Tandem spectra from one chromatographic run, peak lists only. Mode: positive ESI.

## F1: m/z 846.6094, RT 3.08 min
++++ (>50%): 661.622 801.650
++ (5-20%): 792.925 802.840 828.426 829.611
+ (<5%): 534.242 564.279 573.762 575.670 577.697 633.688 686.362 786.584

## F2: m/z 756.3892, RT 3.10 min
++++ (>50%): 267.991 269.100 738.297
+++ (20-50%): 739.423
++ (5-20%): 270.100 390.250 393.393 615.423 694.723 696.257 700.364 720.741 721.480 746.956

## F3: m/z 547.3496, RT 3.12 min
++++ (>50%): 487.317
+++ (20-50%): 529.327 530.381 547.349
++ (5-20%): 177.125 265.160 305.149 309.290 397.224 435.340 488.398 512.313 531.478 538.630

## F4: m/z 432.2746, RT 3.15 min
++++ (>50%): 133.084
+++ (20-50%): 177.110
++ (5-20%): 415.248
+ (<5%): 131.069 221.135 371.222

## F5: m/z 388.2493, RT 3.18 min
++++ (>50%): 133.084
+++ (20-50%): 177.109
++ (5-20%): 371.222
+ (<5%): 221.135 239.146 283.170 327.196

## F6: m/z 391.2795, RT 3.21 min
++++ (>50%): 144.983 149.021
+++ (20-50%): 226.984
++ (5-20%): 104.991 161.016 167.031 186.992
+ (<5%): 128.952 160.032 161.035 268.997 309.059

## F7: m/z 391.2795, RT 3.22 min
++++ (>50%): 226.894
++ (5-20%): 213.043 241.047 254.907 269.229 269.885 271.020 309.062 309.986 324.675 374.181
+ (<5%): 147.121 159.990 373.329

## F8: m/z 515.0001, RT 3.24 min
++++ (>50%): 186.993 268.994
+++ (20-50%): 104.991

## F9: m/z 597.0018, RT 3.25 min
++++ (>50%): 186.993 268.994
+++ (20-50%): 104.991

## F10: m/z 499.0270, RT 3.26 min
++++ (>50%): 104.991 186.993
+++ (20-50%): 171.019
++ (5-20%): 253.021 268.994

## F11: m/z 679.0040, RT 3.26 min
++++ (>50%): 515.023
++ (5-20%): 597.013 635.060
+ (<5%): 621.159

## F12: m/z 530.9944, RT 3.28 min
++++ (>50%): 226.984
+++ (20-50%): 186.993 268.995
++ (5-20%): 104.991 144.983
+ (<5%): 241.001

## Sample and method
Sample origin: Homo sapiens
MS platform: LTQ Orbitrap Velos
Preparation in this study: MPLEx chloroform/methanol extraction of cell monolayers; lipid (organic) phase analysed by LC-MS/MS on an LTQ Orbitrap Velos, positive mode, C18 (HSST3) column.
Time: 36 h
Material: cultured lung cells, lipid extract
Treatment: pandemic H1N1 influenza virus (Cal04)
Method: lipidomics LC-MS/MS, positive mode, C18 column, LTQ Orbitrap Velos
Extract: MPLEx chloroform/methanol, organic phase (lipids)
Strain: Calu-3
Title: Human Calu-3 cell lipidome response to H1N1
